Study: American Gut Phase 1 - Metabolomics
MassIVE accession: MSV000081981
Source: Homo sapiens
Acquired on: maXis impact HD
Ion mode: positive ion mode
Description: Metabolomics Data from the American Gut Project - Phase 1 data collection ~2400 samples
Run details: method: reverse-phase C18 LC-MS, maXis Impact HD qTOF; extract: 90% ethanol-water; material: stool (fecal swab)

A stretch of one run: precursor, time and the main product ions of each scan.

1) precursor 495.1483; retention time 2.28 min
{"peaks": [[162.058, 2], [239.087, 2], [261.170, 2], [315.156, 3], [375.202, 4], [445.817, 3], [475.187, 4], [493.164, 6], [493.226, 13], [495.147, 100]]}

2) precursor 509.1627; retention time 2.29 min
{"peaks": [[162.093, 6], [193.062, 4], [215.135, 4], [259.084, 4], [287.150, 4], [299.105, 4], [319.055, 4], [391.191, 5], [480.731, 5], [509.162, 100]]}

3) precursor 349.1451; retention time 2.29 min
{"peaks": [[101.029, 10], [175.076, 10], [218.086, 12], [261.136, 24], [276.988, 9], [291.146, 17], [331.127, 22], [347.100, 9], [347.170, 16], [349.148, 100]]}

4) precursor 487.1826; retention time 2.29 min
{"peaks": [[189.062, 16], [229.153, 17], [233.069, 21], [251.082, 17], [365.148, 16], [391.197, 16], [393.208, 100], [409.179, 32], [484.214, 18], [487.181, 92]]}

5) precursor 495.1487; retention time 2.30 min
{"peaks": [[123.043, 3], [218.081, 3], [331.178, 3], [375.196, 10], [412.156, 3], [475.237, 3], [492.182, 3], [493.184, 6], [493.228, 13], [495.146, 100]]}

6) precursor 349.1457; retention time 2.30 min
{"peaks": [[104.948, 45], [180.084, 64], [231.087, 47], [239.081, 58], [261.134, 45], [329.118, 65], [332.132, 58], [332.171, 58], [347.129, 100], [347.168, 83]]}

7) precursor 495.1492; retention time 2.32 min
{"peaks": [[161.067, 6], [183.078, 38], [269.088, 8], [293.082, 7], [375.194, 11], [407.764, 7], [421.101, 7], [493.185, 12], [493.225, 34], [495.152, 100]]}

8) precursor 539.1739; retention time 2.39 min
{"peaks": [[79.053, 8], [215.079, 7], [294.979, 7], [419.226, 13], [450.712, 7], [456.369, 7], [536.244, 15], [537.147, 7], [537.247, 9], [539.173, 100]]}

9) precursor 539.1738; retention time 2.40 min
{"peaks": [[136.079, 6], [255.107, 4], [313.140, 4], [404.161, 4], [419.224, 24], [420.219, 4], [445.935, 4], [537.238, 8], [537.278, 4], [539.175, 100]]}

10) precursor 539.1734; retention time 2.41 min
{"peaks": [[241.097, 3], [335.078, 2], [371.169, 3], [414.189, 3], [419.236, 6], [437.232, 3], [476.314, 2], [510.204, 2], [537.256, 4], [539.173, 100]]}

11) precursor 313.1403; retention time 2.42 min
{"peaks": [[164.104, 28], [208.096, 43], [236.091, 75], [250.104, 42], [253.116, 29], [254.116, 31], [277.117, 24], [278.101, 100], [311.166, 27], [313.138, 38]]}

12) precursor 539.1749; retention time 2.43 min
{"peaks": [[142.940, 3], [163.055, 3], [319.167, 3], [419.223, 14], [420.215, 3], [437.240, 4], [439.239, 5], [537.173, 3], [537.248, 4], [539.175, 100]]}

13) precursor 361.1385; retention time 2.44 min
{"peaks": [[102.090, 48], [158.098, 44], [160.071, 57], [174.116, 52], [284.090, 100], [301.113, 49], [303.142, 63], [305.154, 73], [326.101, 43], [359.165, 87]]}

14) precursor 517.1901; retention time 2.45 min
{"peaks": [[191.108, 10], [215.076, 11], [323.147, 13], [352.120, 10], [403.214, 12], [437.236, 100], [438.247, 10], [496.414, 11], [515.220, 22], [515.301, 12]]}

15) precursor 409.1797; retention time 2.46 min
{"peaks": [[140.071, 3], [233.104, 2], [277.100, 2], [363.160, 3], [389.178, 2], [390.185, 2], [391.196, 4], [407.153, 7], [407.190, 44], [409.182, 100]]}

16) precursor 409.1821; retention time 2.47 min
{"peaks": [[181.050, 1], [207.055, 1], [212.933, 1], [277.096, 2], [290.161, 1], [305.175, 1], [349.178, 1], [365.151, 1], [407.189, 19], [409.183, 100]]}

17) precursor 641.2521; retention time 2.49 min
{"peaks": [[89.059, 17], [133.085, 22], [156.011, 12], [177.112, 10], [271.032, 13], [371.227, 100], [372.230, 15]]}

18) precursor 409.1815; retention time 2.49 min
{"peaks": [[349.183, 11], [407.189, 100], [409.183, 21]]}

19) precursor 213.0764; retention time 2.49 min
{"peaks": [[124.076, 12], [130.047, 14], [139.052, 19], [147.037, 19], [148.056, 19], [161.065, 63], [182.060, 12], [183.078, 83], [205.014, 14], [213.078, 100]]}

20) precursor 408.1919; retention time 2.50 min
{"peaks": [[349.184, 51], [350.187, 9], [351.188, 2], [408.192, 100]]}

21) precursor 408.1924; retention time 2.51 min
{"peaks": [[349.182, 54], [350.188, 11], [408.192, 100]]}

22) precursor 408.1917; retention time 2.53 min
{"peaks": [[349.183, 51], [350.188, 7], [408.192, 100]]}

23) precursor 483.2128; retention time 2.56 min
{"peaks": [[180.102, 55], [181.107, 16], [419.192, 17], [421.210, 30], [447.194, 15], [465.201, 100], [466.199, 19], [481.226, 18], [481.262, 35], [483.217, 27]]}

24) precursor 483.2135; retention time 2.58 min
{"peaks": [[180.101, 81], [181.104, 20], [315.166, 19], [419.195, 22], [421.210, 49], [422.208, 21], [465.202, 100], [466.212, 20], [481.268, 22], [483.216, 31]]}

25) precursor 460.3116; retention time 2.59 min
{"peaks": [[89.060, 9], [133.084, 19], [177.114, 4], [221.137, 7], [327.200, 5], [415.253, 44], [416.260, 9], [439.210, 7], [440.187, 6], [460.311, 100]]}

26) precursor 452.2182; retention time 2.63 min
{"peaks": [[393.209, 52], [394.211, 8], [452.219, 100]]}

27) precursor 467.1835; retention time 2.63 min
{"peaks": [[251.075, 4], [407.188, 19], [408.189, 3], [465.095, 3], [465.194, 100], [467.186, 57]]}

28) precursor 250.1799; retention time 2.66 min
{"peaks": [[81.068, 11], [107.050, 30], [133.066, 24], [187.084, 12], [201.127, 16], [207.053, 11], [219.118, 17], [232.172, 100], [233.173, 19], [250.178, 53]]}

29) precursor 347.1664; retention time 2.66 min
{"peaks": [[167.053, 6], [194.120, 10], [195.116, 4], [220.063, 5], [243.035, 5], [286.109, 4], [290.152, 4], [328.126, 8], [345.148, 15], [347.168, 100]]}

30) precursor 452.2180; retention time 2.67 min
{"peaks": [[120.081, 7], [249.119, 7], [255.062, 11], [257.093, 6], [393.210, 89], [394.209, 11], [431.086, 6], [450.199, 6], [450.237, 7], [452.217, 100]]}

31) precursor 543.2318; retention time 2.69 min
{"peaks": [[163.026, 9], [207.052, 9], [233.068, 17], [251.081, 24], [277.098, 7], [303.110, 6], [497.229, 100], [498.230, 30], [523.270, 9], [541.283, 15]]}

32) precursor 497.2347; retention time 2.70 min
{"peaks": [[437.235, 12], [438.241, 4], [495.241, 100], [497.235, 79]]}

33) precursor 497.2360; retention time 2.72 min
{"peaks": [[437.236, 13], [495.241, 100], [497.238, 12]]}

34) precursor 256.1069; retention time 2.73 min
{"peaks": [[146.041, 19], [147.038, 18], [161.064, 16], [168.054, 14], [205.090, 17], [207.053, 13], [227.105, 26], [233.069, 17], [234.093, 12], [256.106, 100]]}

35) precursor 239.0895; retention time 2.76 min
{"peaks": [[126.061, 6], [145.037, 9], [146.050, 8], [170.076, 15], [181.066, 6], [203.138, 6], [206.075, 6], [207.040, 9], [211.078, 9], [239.091, 100]]}

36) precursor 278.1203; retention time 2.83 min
{"peaks": [[148.059, 11], [152.059, 10], [155.046, 16], [159.056, 15], [161.066, 19], [168.055, 16], [205.094, 10], [227.105, 16], [249.120, 12], [278.120, 100]]}

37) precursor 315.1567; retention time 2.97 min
{"peaks": [[89.060, 4], [144.074, 3], [163.028, 5], [183.079, 5], [207.056, 8], [233.065, 4], [251.080, 7], [277.096, 3], [293.144, 11], [315.157, 100]]}

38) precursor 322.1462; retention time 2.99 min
{"peaks": [[134.094, 17], [159.038, 11], [159.055, 11], [181.061, 16], [205.088, 22], [235.089, 13], [249.119, 21], [271.130, 19], [309.101, 17], [322.150, 100]]}

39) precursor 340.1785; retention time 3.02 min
{"peaks": [[89.058, 3], [133.087, 2], [144.078, 1], [166.092, 1], [177.115, 1], [188.100, 1], [337.673, 1], [338.172, 5], [338.676, 2], [340.178, 100]]}

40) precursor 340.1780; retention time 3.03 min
{"peaks": [[89.060, 2], [133.085, 2], [166.094, 1], [167.094, 1], [188.103, 1], [251.083, 1], [329.689, 2], [337.669, 1], [338.173, 6], [340.179, 100]]}

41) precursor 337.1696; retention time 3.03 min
{"peaks": [[89.060, 16], [133.085, 10], [144.078, 6], [166.090, 8], [188.105, 7], [233.068, 6], [240.112, 7], [315.157, 12], [329.188, 6], [337.170, 100]]}

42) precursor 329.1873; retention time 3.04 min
{"peaks": [[89.060, 100], [133.085, 52], [144.077, 38], [166.090, 37], [177.112, 32], [188.101, 18], [221.141, 10], [222.143, 9], [283.173, 12], [329.188, 7]]}

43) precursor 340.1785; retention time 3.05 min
{"peaks": [[89.058, 6], [111.041, 1], [134.088, 2], [144.076, 2], [166.089, 2], [177.110, 1], [337.672, 2], [338.168, 1], [338.678, 2], [340.179, 100]]}

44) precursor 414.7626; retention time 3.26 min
{"peaks": [[89.059, 90], [102.067, 13], [133.085, 100], [155.098, 10], [166.092, 14], [177.112, 58], [199.123, 20], [221.138, 17], [243.151, 15], [406.251, 17]]}

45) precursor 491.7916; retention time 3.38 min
{"peaks": [[89.059, 89], [133.085, 100], [166.090, 36], [177.111, 52], [188.103, 32], [210.115, 39], [472.292, 27], [483.281, 68], [483.781, 31], [491.789, 35]]}

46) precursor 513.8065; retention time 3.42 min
{"peaks": [[89.059, 76], [133.085, 100], [166.092, 18], [177.113, 40], [188.104, 33], [210.116, 30], [232.131, 25], [502.819, 20], [505.295, 52], [505.798, 38]]}

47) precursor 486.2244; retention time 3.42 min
{"peaks": [[89.059, 26], [133.086, 24], [138.090, 28], [168.066, 24], [182.082, 16], [289.120, 9], [345.143, 37], [349.139, 100], [350.141, 23], [486.222, 18]]}

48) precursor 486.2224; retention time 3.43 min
{"peaks": [[89.059, 11], [103.040, 8], [138.090, 18], [168.066, 13], [182.085, 8], [304.120, 7], [345.146, 31], [349.139, 100], [350.140, 11], [486.223, 17]]}

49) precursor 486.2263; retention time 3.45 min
{"peaks": [[133.086, 16], [138.090, 23], [168.061, 20], [182.080, 27], [225.105, 20], [304.137, 12], [345.143, 46], [349.140, 100], [350.140, 33], [486.221, 28]]}

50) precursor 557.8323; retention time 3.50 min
{"peaks": [[89.059, 100], [133.085, 87], [144.074, 32], [177.111, 47], [188.103, 25], [276.155, 27], [546.843, 27], [549.317, 79], [549.822, 26], [557.830, 91]]}

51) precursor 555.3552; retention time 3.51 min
{"peaks": [[89.059, 100], [133.085, 85], [177.111, 56], [210.117, 21], [254.142, 25], [538.324, 25], [546.839, 41], [549.316, 46], [549.823, 24], [555.359, 20]]}

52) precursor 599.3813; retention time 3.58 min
{"peaks": [[89.058, 100], [133.085, 97], [166.088, 33], [177.111, 66], [210.114, 51], [232.128, 24], [591.368, 47], [593.351, 49], [593.845, 51], [599.384, 64]]}

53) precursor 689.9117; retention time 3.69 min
{"peaks": [[89.061, 100], [133.086, 74], [134.089, 24], [177.111, 39], [254.145, 23], [678.929, 22], [679.428, 28], [687.434, 61], [687.935, 71], [689.915, 96]]}

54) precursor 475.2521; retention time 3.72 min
{"peaks": [[89.060, 26], [133.084, 15], [146.091, 5], [177.112, 11], [221.134, 6], [320.092, 8], [321.097, 6], [336.126, 24], [337.128, 5], [475.251, 100]]}

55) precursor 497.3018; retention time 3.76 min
{"peaks": [[87.043, 19], [89.059, 64], [133.085, 95], [177.112, 81], [199.126, 23], [215.127, 100], [221.139, 41], [303.183, 20], [327.266, 27], [479.281, 20]]}

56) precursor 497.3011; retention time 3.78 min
{"peaks": [[89.058, 45], [124.081, 19], [133.086, 46], [166.091, 28], [177.112, 39], [199.123, 13], [215.127, 100], [221.138, 14], [303.179, 18], [479.286, 28]]}

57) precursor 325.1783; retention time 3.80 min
{"peaks": [[124.077, 6], [184.973, 6], [213.160, 6], [229.102, 6], [231.093, 6], [295.069, 7], [300.149, 6], [323.066, 6], [323.183, 8], [325.179, 100]]}

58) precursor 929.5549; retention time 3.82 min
{"peaks": [[325.177, 100], [326.181, 20], [343.185, 8], [627.367, 31], [628.371, 13], [629.371, 4]]}

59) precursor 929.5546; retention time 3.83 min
{"peaks": [[325.177, 100], [326.182, 21], [343.189, 6], [627.367, 30], [628.368, 13]]}

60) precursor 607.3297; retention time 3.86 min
{"peaks": [[180.102, 7], [267.174, 3], [285.185, 8], [301.154, 3], [303.195, 62], [304.198, 15], [305.200, 4], [482.220, 3], [604.383, 3], [607.329, 100]]}

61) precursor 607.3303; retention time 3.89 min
{"peaks": [[89.059, 3], [133.088, 5], [180.101, 10], [301.153, 7], [303.175, 5], [315.135, 4], [316.150, 3], [359.182, 3], [587.361, 3], [607.331, 100]]}

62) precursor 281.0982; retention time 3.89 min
{"peaks": [[138.963, 8], [141.128, 7], [191.174, 12], [195.067, 21], [196.128, 7], [237.145, 9], [248.112, 10], [257.125, 11], [268.138, 7], [281.100, 100]]}

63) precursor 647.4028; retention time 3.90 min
{"peaks": [[89.061, 16], [177.110, 8], [215.128, 100], [216.130, 11], [259.154, 13], [303.180, 12], [347.211, 12], [611.365, 10], [629.375, 13], [647.405, 37]]}

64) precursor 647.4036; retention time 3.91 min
{"peaks": [[133.084, 12], [177.113, 10], [197.114, 8], [215.127, 100], [216.129, 13], [259.152, 15], [303.181, 9], [611.372, 7], [629.375, 21], [647.399, 34]]}

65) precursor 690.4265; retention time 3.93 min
{"peaks": [[89.058, 10], [215.127, 73], [216.129, 6], [259.151, 11], [303.180, 7], [347.206, 8], [655.395, 12], [673.418, 9], [674.395, 5], [690.425, 100]]}

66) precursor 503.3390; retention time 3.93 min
{"peaks": [[129.064, 7], [175.148, 7], [177.113, 12], [185.133, 8], [197.131, 10], [201.124, 7], [227.122, 7], [467.322, 9], [501.321, 15], [503.335, 100]]}

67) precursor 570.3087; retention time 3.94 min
{"peaks": [[255.208, 22], [365.295, 18], [394.315, 14], [412.321, 35], [472.352, 20], [510.280, 27], [511.297, 19], [512.286, 15], [553.309, 14], [570.305, 100]]}

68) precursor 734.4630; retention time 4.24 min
{"peaks": [[295.205, 11], [313.215, 32], [314.220, 6], [341.212, 29], [342.216, 5], [359.221, 100], [360.225, 26], [376.247, 3], [381.203, 39]]}

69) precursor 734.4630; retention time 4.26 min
{"peaks": [[295.205, 10], [313.216, 22], [314.220, 7], [341.210, 24], [342.214, 3], [359.221, 100], [360.224, 26], [361.227, 4], [376.249, 5], [381.202, 32]]}

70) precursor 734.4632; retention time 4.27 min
{"peaks": [[267.175, 3], [295.207, 9], [313.215, 25], [314.224, 6], [341.210, 29], [342.216, 4], [359.221, 100], [360.225, 29], [361.227, 4], [381.203, 30]]}

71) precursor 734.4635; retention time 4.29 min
{"peaks": [[171.119, 4], [257.184, 5], [295.208, 21], [313.216, 36], [314.221, 8], [341.213, 29], [359.221, 100], [360.225, 30], [376.256, 4], [381.202, 32]]}

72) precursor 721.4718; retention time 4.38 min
{"peaks": [[89.062, 6], [177.109, 5], [269.189, 11], [309.189, 4], [325.215, 6], [343.226, 13], [344.233, 7], [359.220, 12], [361.235, 100], [362.241, 26]]}

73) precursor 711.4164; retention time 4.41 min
{"peaks": [[253.129, 12], [281.128, 22], [300.140, 9], [385.071, 12], [429.119, 12], [467.197, 10], [497.018, 10], [709.078, 9], [709.286, 10], [711.413, 100]]}

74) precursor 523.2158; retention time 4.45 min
{"peaks": [[118.072, 19], [187.147, 19], [201.129, 13], [226.118, 16], [425.384, 19], [459.168, 19], [463.196, 17], [521.208, 16], [521.339, 15], [523.210, 100]]}

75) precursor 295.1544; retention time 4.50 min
{"peaks": [[89.059, 26], [93.075, 20], [113.092, 23], [135.114, 27], [149.023, 22], [177.129, 24], [179.086, 20], [195.132, 20], [234.115, 23], [235.139, 100]]}

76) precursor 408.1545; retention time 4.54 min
{"peaks": [[155.067, 14], [205.083, 13], [206.080, 28], [207.084, 12], [232.065, 9], [263.081, 83], [281.088, 26], [291.073, 9], [309.087, 22], [408.158, 100]]}

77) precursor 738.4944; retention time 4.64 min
{"peaks": [[297.222, 23], [315.231, 23], [343.227, 57], [344.228, 12], [361.238, 100], [362.241, 15], [363.248, 10], [378.265, 17], [383.219, 31], [401.228, 28]]}

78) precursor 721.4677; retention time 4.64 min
{"peaks": [[239.178, 5], [241.205, 4], [297.221, 30], [315.232, 19], [343.226, 46], [344.230, 17], [359.181, 10], [361.237, 100], [362.242, 22], [363.246, 8]]}

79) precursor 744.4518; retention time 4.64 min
{"peaks": [[361.235, 5], [362.241, 4], [363.247, 4], [383.176, 4], [383.219, 100], [384.221, 20], [385.233, 14], [401.229, 49], [402.230, 11], [744.444, 7]]}

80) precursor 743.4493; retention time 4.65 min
{"peaks": [[343.229, 9], [361.234, 11], [362.242, 8], [363.246, 8], [383.168, 5], [383.220, 100], [384.221, 19], [385.233, 14], [401.229, 41], [402.230, 9]]}

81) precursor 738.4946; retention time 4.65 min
{"peaks": [[297.221, 22], [315.234, 22], [343.226, 53], [344.230, 12], [361.236, 100], [362.241, 29], [363.249, 11], [378.266, 18], [383.219, 30], [401.229, 21]]}

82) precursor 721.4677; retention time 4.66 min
{"peaks": [[269.188, 8], [280.213, 7], [297.221, 28], [315.231, 42], [316.234, 8], [343.226, 58], [344.230, 25], [359.186, 12], [361.238, 100], [362.236, 33]]}

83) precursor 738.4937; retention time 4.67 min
{"peaks": [[279.210, 7], [297.221, 28], [315.232, 19], [343.226, 41], [344.235, 10], [361.236, 100], [362.240, 19], [378.263, 16], [383.218, 22], [401.225, 10]]}

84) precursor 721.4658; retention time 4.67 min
{"peaks": [[279.213, 13], [297.220, 39], [298.222, 8], [315.233, 41], [343.227, 61], [344.229, 13], [359.185, 7], [361.237, 100], [362.233, 17], [401.233, 12]]}

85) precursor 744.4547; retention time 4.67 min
{"peaks": [[297.220, 5], [315.248, 5], [343.228, 15], [361.236, 9], [381.166, 5], [383.217, 100], [384.224, 45], [385.230, 27], [401.229, 72], [402.236, 17]]}

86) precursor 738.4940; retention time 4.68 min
{"peaks": [[297.220, 27], [315.231, 22], [343.225, 50], [344.231, 23], [361.237, 100], [362.243, 23], [363.246, 9], [378.257, 9], [383.220, 21], [401.227, 12]]}

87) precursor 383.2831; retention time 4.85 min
{"peaks": [[133.087, 3], [171.137, 100], [172.142, 17], [365.252, 7], [381.188, 3]]}

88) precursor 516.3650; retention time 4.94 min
{"peaks": [[89.060, 3], [133.085, 4], [171.138, 100], [172.141, 11], [497.332, 18], [498.337, 4], [514.359, 22]]}

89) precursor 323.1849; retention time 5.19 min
{"peaks": [[95.080, 11], [123.116, 14], [125.966, 10], [157.101, 10], [164.148, 13], [177.160, 12], [181.156, 15], [221.113, 11], [263.166, 32], [323.180, 100]]}

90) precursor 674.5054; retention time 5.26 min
{"peaks": [[117.089, 15], [175.112, 19], [175.136, 32], [199.145, 37], [212.160, 15], [357.151, 15], [375.235, 18], [657.473, 29], [658.481, 35], [674.509, 100]]}

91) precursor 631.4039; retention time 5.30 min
{"peaks": [[133.082, 6], [199.146, 11], [255.209, 6], [273.218, 21], [301.216, 7], [319.228, 100], [320.229, 20], [321.237, 7], [437.263, 6], [557.297, 6]]}

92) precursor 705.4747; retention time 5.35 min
{"peaks": [[95.087, 7], [155.067, 9], [203.179, 7], [321.264, 11], [339.265, 11], [357.278, 100], [358.280, 23], [359.277, 6], [405.176, 7], [423.166, 7]]}

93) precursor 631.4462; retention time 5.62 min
{"peaks": [[89.059, 5], [133.085, 5], [199.169, 100], [200.172, 12], [613.416, 11], [614.422, 3], [631.447, 12]]}

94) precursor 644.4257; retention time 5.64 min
{"peaks": [[95.087, 7], [173.131, 7], [177.122, 7], [199.169, 100], [200.173, 20], [285.218, 10], [405.262, 10], [591.370, 20], [641.322, 7], [644.421, 80]]}

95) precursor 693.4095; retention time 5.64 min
{"peaks": [[199.167, 5], [200.171, 2], [371.156, 11], [419.228, 2], [495.239, 2], [635.395, 3], [675.396, 3], [690.449, 4], [691.459, 4], [693.403, 100]]}

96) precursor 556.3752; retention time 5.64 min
{"peaks": [[87.044, 13], [103.038, 4], [199.169, 100], [200.172, 12], [227.199, 3], [257.182, 7], [503.318, 3], [539.341, 5], [553.336, 4]]}

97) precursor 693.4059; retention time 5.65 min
{"peaks": [[133.090, 3], [199.171, 3], [349.177, 4], [371.160, 9], [635.397, 10], [636.402, 2], [690.467, 3], [691.399, 2], [691.448, 4], [693.403, 100]]}

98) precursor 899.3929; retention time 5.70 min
{"peaks": [[133.098, 9], [195.116, 9], [223.145, 8], [338.220, 9], [466.296, 9], [780.334, 9], [820.595, 9], [839.365, 18], [897.411, 38], [899.391, 100]]}

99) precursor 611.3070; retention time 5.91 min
{"peaks": [[371.216, 8], [431.241, 13], [432.244, 6], [491.263, 26], [549.300, 9], [550.309, 7], [551.286, 27], [552.283, 6], [609.327, 57], [611.303, 100]]}

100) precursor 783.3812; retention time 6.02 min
{"peaks": [[481.294, 15], [483.263, 18], [603.302, 17], [721.370, 26], [722.386, 24], [723.360, 59], [779.390, 16], [780.400, 16], [781.405, 65], [783.378, 100]]}
